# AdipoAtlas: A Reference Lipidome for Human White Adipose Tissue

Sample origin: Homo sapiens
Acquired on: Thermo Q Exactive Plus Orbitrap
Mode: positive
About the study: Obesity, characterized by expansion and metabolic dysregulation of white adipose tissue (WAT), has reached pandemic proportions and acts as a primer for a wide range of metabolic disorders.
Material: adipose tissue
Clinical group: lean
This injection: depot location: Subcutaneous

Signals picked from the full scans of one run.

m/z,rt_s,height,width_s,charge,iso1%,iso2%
214.084,919,1.2e6,7,-,-,-
149.023,920,1.8e6,11,-,-,-
177.055,920,1.8e6,8,-,-,-
216.923,922,6.9e5,76,-,-,-
218.129,922,7.6e5,9,1,15,-
159.011,923,1.5e6,3,-,-,-
141.000,923,4.1e6,5,-,-,-
177.055,924,1.8e6,5,-,-,-
159.011,924,1.5e6,5,-,-,-
214.084,924,1.2e6,6,-,-,-
114.092,926,1.2e6,3,-,-,-
778.535,927,9.9e5,20,-,-,-
828.551,927,6.7e5,20,1,53,-
808.575,927,5.5e5,20,-,-,-
846.522,927,4.9e5,19,-,-,-
177.055,928,1.8e6,4,-,-,-
103.956,928,1.4e6,10,-,-,-
146.980,929,4.2e6,30,-,-,-
806.569,929,4.2e6,23,1,52,-
507.402,929,3.8e6,11,1,33,5
711.541,929,3.2e6,12,1,42,8
467.409,929,1.1e6,11,-,-,-
523.376,929,9.2e5,11,1,37,9
184.073,929,8.4e5,9,-,-,-
779.526,929,6.3e5,11,1,54,-
223.096,930,9.1e5,7,-,-,-
502.446,930,6.8e5,11,-,-,-
159.011,931,1.6e6,9,-,-,-
184.073,931,6.2e5,17,-,-,-
149.023,932,1.9e6,10,-,-,-
100.076,933,5.7e6,2,-,-,-
662.532,933,4.9e5,11,1,39,-
214.084,935,1.1e6,13,-,-,-
141.000,935,4.0e6,10,-,-,-
103.956,935,1.2e6,8,-,-,-
493.425,936,1.1e6,12,-,-,-
177.055,937,1.9e6,4,-,-,-
534.421,937,1.9e6,11,1,17,20
549.392,937,1.4e6,12,1,36,-
692.522,937,6.2e5,16,-,-,-
529.466,937,5.1e5,13,-,-,-
118.065,937,2.1e6,27,-,-,-
223.096,937,9.4e5,5,-,-,-
533.418,938,5.0e6,11,-,-,-
528.462,938,1.7e6,12,-,-,-
802.535,939,1.4e6,12,1,43,-
870.522,939,5.2e5,12,1,58,-
494.493,940,5.9e5,10,1,44,-
214.095,940,1.0e6,17,1,10,-
125.986,941,8.4e5,13,-,-,-
103.956,943,1.2e6,7,-,-,-
177.055,944,1.9e6,8,-,-,-
660.516,944,7.3e5,12,-,-,-
159.011,944,1.7e6,9,-,-,-
1199.773,944,8.4e5,8,1,91,34
1215.747,944,7.8e5,6,1,79,40
1196.824,944,7.1e5,9,1,34,-
223.096,946,9.7e5,5,-,-,-
1194.817,946,2.3e6,8,1,75,-
718.537,947,1.6e6,19,1,42,-
544.457,947,4.9e5,10,1,39,-
165.091,948,2.2e6,3,-,-,-
226.951,949,2.3e6,26,-,-,-
214.084,950,1.3e6,11,-,-,-
159.030,950,7.9e5,3,-,-,-
453.365,950,1.1e6,15,-,-,-
719.569,950,7.2e5,13,1,41,-
446.371,951,1.2e6,12,1,17,-
468.336,951,1.0e6,14,-,-,-
575.407,951,9.3e5,16,1,37,-
125.986,951,7.9e5,5,-,-,-
559.433,952,4.3e6,15,-,-,-
445.367,952,3.6e6,12,-,-,-
555.481,952,2.3e6,10,-,-,-
768.553,952,1.4e6,12,1,44,14
214.084,952,1.3e6,12,-,-,-
223.096,953,9.9e5,7,-,-,-
520.444,954,7.8e5,10,-,-,-
146.980,954,3.8e6,3,-,-,-
560.436,954,1.5e6,15,-,-,-
102.092,955,3.5e6,44,-,-,-
118.065,955,2.2e6,64,-,-,-
105.954,955,6.4e5,63,-,-,-
519.441,955,1.9e6,11,-,-,-
103.956,955,1.3e6,25,-,-,-
159.011,956,1.6e6,11,-,-,-
125.986,956,9.0e5,8,-,-,-
184.073,956,5.4e5,5,-,-,-
452.362,957,3.3e6,15,-,-,-
166.094,957,7.8e5,12,-,-,-
146.980,958,4.2e6,4,-,-,-
149.023,959,2.0e6,35,-,-,-
141.000,959,4.1e6,2,-,-,-
214.095,959,1.2e6,39,1,10,-
232.120,959,8.2e5,255,-,-,-
159.011,960,1.6e6,4,-,-,-
532.470,961,2.2e6,8,1,34,7
214.084,961,1.3e6,5,-,-,-
786.524,961,5.4e5,10,-,-,-
141.000,962,4.0e6,7,-,-,-
510.488,963,3.0e6,10,1,38,7
114.092,963,1.4e6,39,-,-,-
184.073,963,1.0e6,3,-,-,-
647.539,963,5.1e5,11,1,48,-
759.587,964,5.1e6,6,1,39,10
146.980,964,4.3e6,7,-,-,-
764.542,964,3.2e6,5,1,39,9
742.560,964,2.2e6,6,1,35,-
339.289,964,1.8e6,6,1,20,-
492.477,964,1.5e6,10,1,34,-
551.503,964,8.2e5,6,1,38,-
569.541,964,7.9e5,5,-,-,-
691.575,964,7.8e5,6,1,38,-
784.575,964,7.1e5,38,1,20,-
413.377,964,6.6e5,9,1,35,-
585.449,964,5.7e5,8,-,-,-
568.303,964,5.0e5,8,1,32,-
159.011,964,1.6e6,4,-,-,-
581.497,964,6.4e5,9,1,25,-
716.566,964,5.0e5,6,1,38,-
184.073,965,3.2e6,2,-,-,-
236.071,965,9.8e5,10,-,-,-
214.084,965,1.5e6,12,-,-,-
125.986,965,1.0e6,42,-,-,-
740.558,966,3.4e6,11,1,42,-
580.493,966,1.8e6,9,-,-,-
809.588,966,1.0e6,10,1,31,-
794.568,966,6.2e5,12,-,-,-
368.388,967,2.3e6,10,1,30,-
862.624,967,6.3e5,10,-,-,-
146.980,968,3.7e6,5,-,-,-
159.011,968,1.6e6,15,-,-,-
125.000,968,1.6e6,3,-,-,-
770.569,968,1.3e6,11,1,47,-
141.000,968,4.4e6,5,-,-,-
114.092,968,1.4e6,7,-,-,-
371.264,969,1.4e6,10,-,-,-
723.049,969,1.1e6,10,2,68,-
884.606,969,8.5e5,7,1,46,19
537.507,969,1.4e6,12,-,-,-
792.577,970,4.8e5,18,-,-,-
558.485,970,1.9e6,9,1,47,-
518.493,970,1.8e6,11,-,-,-
707.586,970,8.7e5,12,-,-,-
703.524,970,5.5e5,4,-,-,-
783.514,970,4.8e5,7,-,-,-
828.550,971,1.9e6,15,1,55,-
536.504,971,3.8e6,11,-,-,-
726.057,971,3.6e6,11,-,-,-
722.547,972,1.6e6,8,-,-,-
175.891,972,9.3e5,14,-,-,-
858.600,972,6.7e5,11,-,-,-
757.042,972,6.2e5,8,-,-,-
1078.344,972,6.0e5,5,-,-,-
832.584,972,2.9e6,13,1,57,19
125.000,972,2.1e6,4,-,-,-
1077.843,972,1.3e6,9,-,-,-
519.496,972,8.2e5,9,1,21,-
371.766,973,7.3e5,10,-,-,-
727.060,973,5.7e5,7,-,-,-
1076.840,973,1.4e6,8,2,126,-
703.533,973,7.7e5,10,-,-,-
1429.127,974,1.3e6,9,1,42,14
742.534,974,1.1e6,15,-,-,-
141.000,975,4.0e6,3,-,-,-
703.549,975,1.4e6,8,-,-,-
1428.123,975,1.3e6,12,-,-,-
741.530,976,2.3e6,16,-,-,-
791.577,976,1.7e6,15,-,-,-
1442.217,976,9.2e5,8,1,58,23
445.367,976,8.0e5,13,-,-,-
636.496,976,5.4e5,14,-,-,-
146.980,977,3.8e6,19,-,-,-
526.293,977,6.9e5,11,-,-,-
544.303,977,2.0e6,11,1,30,-
149.023,977,1.8e6,19,-,-,-
160.023,977,6.1e5,13,-,-,-
159.030,978,8.3e5,7,-,-,-
158.154,978,7.4e5,165,-,-,-
790.574,978,3.4e6,16,-,-,-
102.092,978,3.3e6,19,-,-,-
114.092,978,1.4e6,8,-,-,-
1441.213,978,1.3e6,7,-,-,-
794.547,978,1.3e6,11,-,-,-
703.606,978,1.3e6,4,1,44,-
361.273,978,1.1e6,10,-,-,-
1409.104,978,7.7e5,7,1,88,41
786.540,978,7.7e5,13,1,51,-
766.538,978,5.5e5,13,-,-,-
214.084,979,1.4e6,8,-,-,-
215.096,979,5.4e5,18,-,-,-
760.628,980,4.8e6,12,-,-,-
177.055,980,1.9e6,15,-,-,-
737.640,980,1.3e6,12,-,-,-
103.956,980,1.2e6,9,-,-,-
743.092,980,8.4e5,8,2,72,-
793.543,981,2.6e6,19,-,-,-
104.107,981,5.9e5,20,-,-,-
727.038,981,5.7e5,7,-,-,-
728.519,981,3.0e6,10,-,-,-
